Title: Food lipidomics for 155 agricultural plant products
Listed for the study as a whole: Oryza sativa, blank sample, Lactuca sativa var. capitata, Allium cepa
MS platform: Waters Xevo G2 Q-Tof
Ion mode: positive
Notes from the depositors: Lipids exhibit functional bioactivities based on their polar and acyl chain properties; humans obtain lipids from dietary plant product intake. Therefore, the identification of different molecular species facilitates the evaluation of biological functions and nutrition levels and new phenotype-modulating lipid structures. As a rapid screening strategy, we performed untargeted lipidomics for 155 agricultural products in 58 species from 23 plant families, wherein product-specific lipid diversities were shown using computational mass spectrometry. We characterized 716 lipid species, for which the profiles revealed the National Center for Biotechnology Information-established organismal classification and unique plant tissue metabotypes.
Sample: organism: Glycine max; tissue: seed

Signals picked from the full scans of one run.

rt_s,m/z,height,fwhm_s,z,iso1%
107,269.138,8.2e2,7,-,-
107,181.162,7.9e2,9,-,-
107,643.312,6.3e2,8,-,-
107,163.149,6.3e2,9,-,-
107,300.181,5.3e2,15,-,-
107,215.126,5.3e2,12,-,-
107,335.196,3.6e3,6,-,-
107,328.283,2.6e3,6,-,-
107,229.145,1.2e3,11,-,-
107,253.144,1.1e3,9,-,-
107,213.150,8.4e2,20,-,-
107,269.177,7.6e2,15,-,-
107,231.159,7.3e2,8,-,-
107,169.126,7.0e2,13,-,-
107,179.144,6.8e2,7,-,-
107,125.098,5.3e2,21,-,-
109,273.207,1.0e3,4,-,-
109,190.962,8.8e2,10,-,-
109,189.115,7.6e2,9,-,-
109,119.089,7.3e2,9,-,-
110,627.334,3.5e3,11,1,37
110,121.124,7.1e2,18,-,-
110,201.114,6.8e2,7,-,-
110,119.091,6.2e2,8,-,-
110,113.063,5.4e2,8,-,-
111,137.095,1.2e3,8,-,-
111,171.148,1.1e3,25,-,-
111,181.084,7.8e2,6,-,-
111,101.060,7.3e2,12,-,-
111,225.151,6.8e2,6,-,-
111,237.182,6.7e2,10,-,-
111,203.093,6.3e2,5,-,-
111,146.980,5.6e2,14,-,-
112,487.295,2.1e3,4,-,-
112,239.129,8.5e2,9,-,-
112,225.113,7.5e2,8,-,-
114,672.412,1.3e3,4,-,-
114,244.158,8.9e2,7,-,-
114,139.076,8.1e2,7,-,-
114,188.956,1.6e3,9,-,-
114,111.079,9.6e2,7,-,-
114,211.167,7.6e2,8,-,-
114,271.154,6.3e2,13,-,-
114,570.462,5.5e2,14,-,-
114,253.177,5.3e2,4,-,-
115,526.425,8.4e2,11,-,-
115,614.492,8.2e2,9,-,-
115,407.270,8.1e2,11,-,-
115,368.353,2.8e3,3,-,-
115,410.266,1.7e3,5,-,-
115,251.187,9.6e2,12,-,-
115,269.140,8.8e2,19,-,-
115,185.084,8.1e2,16,-,-
115,244.155,7.2e2,30,-,-
115,156.074,6.1e2,4,-,-
115,658.506,5.6e2,13,-,-
116,209.117,1.1e3,37,-,-
116,225.108,1.1e3,8,-,-
116,195.128,7.3e2,6,-,-
116,275.257,7.2e2,7,-,-
116,234.134,6.1e2,7,-,-
116,290.188,1.5e3,6,-,-
116,201.111,1.3e3,11,-,-
116,291.194,9.0e2,4,-,-
116,283.260,8.4e2,5,-,-
116,253.143,7.5e2,11,-,-
116,228.140,6.4e2,6,-,-
116,318.198,5.8e2,9,-,-
116,113.058,5.3e2,13,-,-
117,476.280,1.9e3,4,-,-
117,291.233,1.0e3,4,-,-
117,246.168,8.0e2,14,-,-
117,185.079,6.9e2,12,-,-
118,567.400,2.4e3,5,-,-
118,289.266,7.1e2,6,-,-
118,170.120,6.4e2,4,-,-
118,312.294,6.4e2,7,-,-
118,143.069,5.4e2,8,-,-
119,293.247,3.3e3,4,1,21
119,311.294,2.2e3,14,-,-
119,211.133,2.1e3,76,-,-
119,603.336,1.8e3,9,1,33
119,229.108,8.9e2,3,-,-
119,245.140,7.7e2,7,-,-
119,305.244,7.4e2,8,-,-
119,407.277,7.2e2,9,-,-
119,405.261,5.6e2,13,-,-
119,585.415,1.4e3,4,-,-
119,223.126,8.5e2,4,-,-
119,274.164,7.7e2,23,-,-
119,394.340,5.3e2,9,-,-
119,246.137,5.3e2,8,-,-
120,598.373,3.1e3,7,1,26
120,255.162,1.2e3,5,-,-
120,312.300,9.0e2,12,-,-
120,272.151,6.3e2,21,-,-
120,223.134,5.9e2,27,-,-
120,225.144,5.6e2,11,-,-
120,376.260,1.9e3,7,-,-
120,279.234,1.8e3,5,-,-
120,193.125,1.3e3,6,-,-
120,244.161,9.9e2,11,-,-
120,243.126,8.4e2,13,-,-
120,255.196,5.8e2,7,-,-
121,195.137,7.7e2,20,-,-
121,111.081,7.1e2,29,-,-
121,151.100,7.0e2,10,-,-
121,265.144,5.3e2,7,-,-
121,526.431,5.2e2,8,-,-
123,243.213,2.3e3,5,-,-
123,254.248,2.2e3,7,-,-
123,384.308,1.5e3,5,-,-
123,275.256,1.1e3,5,-,-
123,153.090,9.9e2,9,-,-
123,239.133,7.5e2,6,-,-
123,467.296,6.5e2,5,-,-
123,213.152,6.3e2,6,-,-
123,289.277,6.2e2,11,-,-
125,480.303,2.1e3,8,-,-
125,157.087,1.3e3,22,-,-
125,197.156,8.2e2,13,-,-
125,153.092,8.2e2,39,-,-
125,139.076,8.1e2,18,-,-
125,244.149,7.2e2,7,-,-
125,173.122,6.0e2,8,-,-
126,316.285,1.6e3,4,-,-
126,155.107,1.3e3,20,-,-
126,199.170,1.3e3,16,-,-
126,245.227,1.0e3,2,-,-
126,171.150,1.0e3,17,-,-
126,123.117,6.4e2,17,-,-
126,169.123,6.4e2,17,-,-
126,438.382,5.8e2,9,-,-
126,139.115,5.3e2,7,-,-
126,255.159,1.1e3,14,-,-
126,181.122,7.7e2,4,-,-
127,336.326,3.0e3,6,-,-
128,251.185,1.0e3,10,-,-
128,253.179,8.0e2,10,-,-
130,165.091,6.7e2,12,-,-
130,171.138,6.1e2,10,-,-
130,155.070,5.2e2,33,-,-
131,147.928,1.0e3,6,-,-
131,193.121,9.6e2,6,-,-
131,213.147,9.6e2,11,-,-
131,190.955,8.9e2,4,-,-
131,269.173,7.8e2,4,-,-
131,195.123,6.1e2,17,-,-
131,225.112,1.1e3,29,-,-
131,195.098,7.7e2,6,-,-
132,352.321,2.2e3,5,1,26
132,384.311,2.0e3,4,-,-
132,495.307,1.9e3,5,-,-
132,517.289,1.9e3,5,-,-
133,269.247,1.7e3,7,-,-
133,307.258,1.2e3,7,-,-
133,496.319,7.2e2,4,-,-
133,251.130,6.6e2,10,-,-
134,305.243,7.3e2,5,-,-
135,311.300,1.2e3,12,-,-
136,229.144,1.1e3,9,-,-
137,211.135,1.6e3,11,-,-
137,253.147,1.2e3,8,-,-
137,244.159,8.5e2,6,-,-
137,146.981,6.2e2,29,-,-
137,412.303,2.4e3,8,-,-
137,213.114,9.7e2,11,-,-
137,318.188,8.4e2,15,-,-
137,134.115,6.6e2,10,-,-
137,107.071,6.0e2,15,-,-
138,312.262,9.2e2,4,-,-
138,304.176,6.0e2,30,-,-
138,422.280,5.8e2,10,-,-
139,171.146,1.2e3,8,-,-
139,395.243,8.2e2,7,-,-
139,279.236,8.0e2,15,-,-
139,129.103,7.6e2,39,-,-
139,700.536,6.9e2,7,-,-
139,302.161,5.9e2,8,-,-
139,328.287,5.4e2,7,-,-
142,281.248,2.2e3,8,-,-
142,361.294,1.8e3,8,-,-
142,255.160,1.1e3,11,-,-
142,255.121,8.5e2,10,-,-
145,546.352,1.7e3,4,-,-
145,155.108,1.2e3,26,-,-
145,201.112,1.0e3,20,-,-
145,171.100,1.0e3,11,-,-
145,267.163,9.0e2,4,-,-
145,187.095,8.8e2,13,-,-
145,181.122,7.0e2,13,-,-
145,185.082,5.4e2,17,-,-
146,169.087,2.4e3,40,-,-
146,183.102,1.8e3,52,-,-
146,213.110,1.2e3,7,-,-
146,269.247,1.2e3,17,-,-
146,392.313,1.0e3,7,-,-
146,468.330,9.5e2,3,-,-
146,267.143,6.9e2,10,-,-
146,149.932,2.7e3,9,-,-
146,190.958,1.8e3,8,-,-
146,353.342,1.4e3,20,-,-
146,199.097,9.2e2,6,-,-
146,225.151,6.7e2,24,-,-
146,185.114,6.3e2,5,-,-
146,234.129,5.4e2,12,-,-
147,147.932,3.0e3,4,-,-
147,301.212,1.3e3,5,-,-
147,115.078,1.2e3,3,-,-
147,297.274,1.0e3,5,-,-
147,317.180,9.3e2,4,-,-
147,251.186,9.1e2,17,-,-
147,698.521,8.0e2,4,-,-
147,187.099,6.9e2,11,-,-
147,195.143,5.7e2,9,-,-
147,279.231,5.3e2,6,-,-
148,311.295,2.4e3,5,1,27
148,185.118,1.3e3,21,-,-
148,281.243,1.1e3,7,-,-
148,245.138,1.1e3,17,-,-
148,223.134,6.6e2,5,-,-
148,680.496,6.6e2,4,-,-
148,241.140,8.2e2,20,-,-
149,337.275,1.6e3,6,-,-
149,181.082,9.0e2,3,-,-
149,169.121,5.8e2,16,-,-
149,832.573,5.3e2,3,-,-
150,229.144,1.0e3,8,-,-
150,239.125,9.4e2,20,-,-
150,197.154,8.8e2,17,-,-
150,354.298,8.6e2,4,-,-
150,241.145,7.5e2,9,-,-
150,280.159,6.5e2,4,-,-
150,257.208,5.6e2,6,-,-
150,127.076,6.8e2,9,-,-
150,179.108,6.6e2,30,-,-
150,234.134,5.3e2,3,-,-
151,380.321,1.9e3,4,-,-
151,225.113,7.3e2,4,-,-
151,318.192,7.1e2,13,-,-
151,392.284,6.4e2,3,-,-
151,127.114,5.6e2,12,-,-
151,199.134,5.3e2,8,-,-
151,171.149,1.0e3,18,-,-
151,119.089,9.8e2,6,-,-
151,246.170,7.8e2,33,-,-
151,101.061,6.7e2,15,-,-
151,209.120,6.5e2,7,-,-
151,215.125,6.0e2,15,-,-
152,188.963,1.0e3,7,-,-
152,386.316,8.4e2,10,-,-
152,195.133,8.0e2,7,-,-
152,237.146,6.7e2,20,-,-
152,165.088,5.3e2,12,-,-
152,239.161,5.2e2,19,-,-
153,369.241,3.3e3,6,-,-
153,354.336,1.8e3,16,-,-
153,271.274,9.9e2,12,-,-
153,213.149,9.7e2,13,-,-
153,244.158,8.6e2,15,-,-
153,193.146,6.7e2,6,-,-
153,251.127,6.3e2,15,-,-
153,139.043,5.5e2,14,-,-
153,432.315,5.5e2,6,-,-
155,681.501,1.6e3,7,-,-
155,274.167,7.4e2,13,-,-
155,333.286,5.9e2,10,-,-
155,113.063,5.7e2,8,-,-
155,103.114,5.6e2,6,-,-
157,262.164,8.1e2,17,-,-
157,151.096,7.1e2,10,-,-
157,255.157,1.2e3,11,-,-
157,251.179,8.6e2,6,-,-
157,225.147,5.6e2,22,-,-
158,129.108,1.0e3,3,-,-
158,211.096,9.3e2,15,-,-
158,253.145,7.8e2,13,-,-
158,179.107,6.4e2,8,-,-
159,279.160,2.5e3,14,-,-
159,271.270,1.1e3,8,-,-
159,566.388,7.7e2,5,-,-
159,209.117,7.1e2,11,-,-
159,197.117,6.7e2,14,-,-
160,265.252,1.7e3,6,-,-
160,215.131,6.0e2,5,-,-
161,680.509,3.4e3,6,-,-
161,227.125,2.1e3,6,-,-
161,257.136,7.3e2,17,-,-
161,185.079,5.6e2,11,-,-
161,269.169,5.3e2,15,-,-
163,363.310,1.8e3,7,-,-
163,351.290,8.7e2,7,-,-
163,199.169,7.3e2,7,-,-
163,293.175,5.4e2,6,-,-
164,171.102,9.3e2,6,-,-
164,542.403,8.2e2,7,-,-
164,285.162,6.6e2,9,-,-
164,149.932,3.3e3,9,-,-
164,188.958,2.6e3,9,-,-
164,410.326,1.6e3,4,-,-
164,394.219,1.4e3,5,-,-
164,269.134,7.1e2,6,-,-
164,271.276,6.8e2,7,-,-
165,147.931,3.0e3,11,-,-
165,389.143,2.7e3,5,-,-
165,190.959,2.6e3,7,-,-
165,319.198,1.1e3,8,-,-
165,156.075,9.0e2,4,-,-
165,140.067,8.5e2,2,-,-
165,696.486,7.2e2,5,-,-
165,303.230,3.2e3,4,-,-
165,387.144,3.1e3,4,-,-
165,599.430,1.9e3,3,-,-
165,263.237,1.7e3,5,-,-
165,338.336,1.0e3,10,-,-
165,267.148,8.6e2,9,-,-
165,323.254,7.2e2,6,-,-
165,121.125,6.3e2,9,-,-
166,281.249,1.1e3,5,-,-
166,356.314,8.7e2,6,-,-
166,975.557,8.6e2,6,-,-
166,690.494,6.5e2,6,-,-
166,199.093,5.9e2,7,-,-
166,658.519,5.5e2,5,-,-
166,164.957,5.4e2,8,-,-
166,970.610,1.7e3,4,-,-
166,566.383,8.9e2,4,-,-
166,209.154,7.7e2,4,-,-
166,271.192,7.1e2,10,-,-
167,408.306,1.4e3,4,-,-
167,629.475,1.2e3,5,-,-
167,385.350,6.2e2,8,-,-
167,185.085,5.5e2,4,-,-
167,363.252,5.5e2,8,-,-
168,167.107,9.5e2,11,-,-
168,405.297,9.5e2,2,-,-
168,345.299,9.1e2,4,-,-
168,529.382,8.7e2,5,-,-
168,239.125,7.8e2,4,-,-
168,679.473,6.8e2,5,-,-
168,234.135,5.6e2,5,-,-
168,183.101,1.7e3,5,-,-
168,201.112,1.2e3,5,-,-
168,383.311,1.2e3,2,-,-
168,367.277,1.0e3,5,-,-
168,257.139,7.0e2,5,-,-
168,229.110,6.9e2,5,-,-
168,645.456,6.6e2,4,-,-
168,111.080,6.3e2,18,-,-
168,213.145,5.3e2,5,-,-
168,419.321,5.3e2,7,-,-
169,227.128,2.4e3,86,-,-
169,384.346,1.7e3,17,-,-
169,703.454,1.5e3,5,-,-
169,229.142,1.1e3,5,-,-
169,155.107,1.1e3,8,-,-
169,251.187,7.6e2,5,-,-
169,724.554,6.5e2,3,-,-
169,255.160,1.1e3,8,-,-
169,269.248,8.2e2,7,-,-
169,671.497,7.0e2,8,-,-
169,197.114,6.6e2,7,-,-
169,700.544,6.6e2,5,-,-
170,304.180,5.6e2,6,-,-
171,491.371,1.7e3,5,-,-
171,350.304,1.6e3,4,-,-
171,223.134,6.4e2,6,-,-
171,211.135,1.7e3,19,-,-
171,526.400,1.2e3,4,-,-
172,185.118,9.8e2,14,-,-
172,121.100,7.2e2,3,-,-
173,552.397,1.7e3,3,-,-
173,171.150,1.5e3,6,-,-
173,193.124,7.4e2,18,-,-
173,253.146,6.0e2,3,-,-
173,416.336,3.2e3,3,-,-
173,421.289,1.1e3,4,-,-
173,508.386,9.3e2,4,-,-
173,139.051,8.4e2,24,-,-
173,143.070,7.7e2,3,-,-
173,215.130,7.7e2,15,-,-
173,229.106,6.0e2,3,-,-
173,258.135,5.8e2,6,-,-
173,185.077,5.4e2,8,-,-
173,381.298,3.5e3,3,-,-
173,417.334,9.3e2,4,-,-
173,243.122,7.2e2,8,-,-
173,338.342,7.1e2,7,-,-
173,193.119,5.5e2,5,-,-
174,339.332,1.5e3,1,-,-
174,311.292,1.0e3,14,-,-
174,526.424,8.9e2,5,-,-
174,571.428,5.7e2,4,-,-
174,226.182,5.3e2,9,-,-
174,506.385,1.3e3,3,-,-
174,260.150,1.2e3,46,-,-
174,288.181,9.3e2,2,-,-
174,129.103,7.3e2,18,-,-
174,245.141,7.0e2,4,-,-
174,213.152,6.2e2,9,-,-
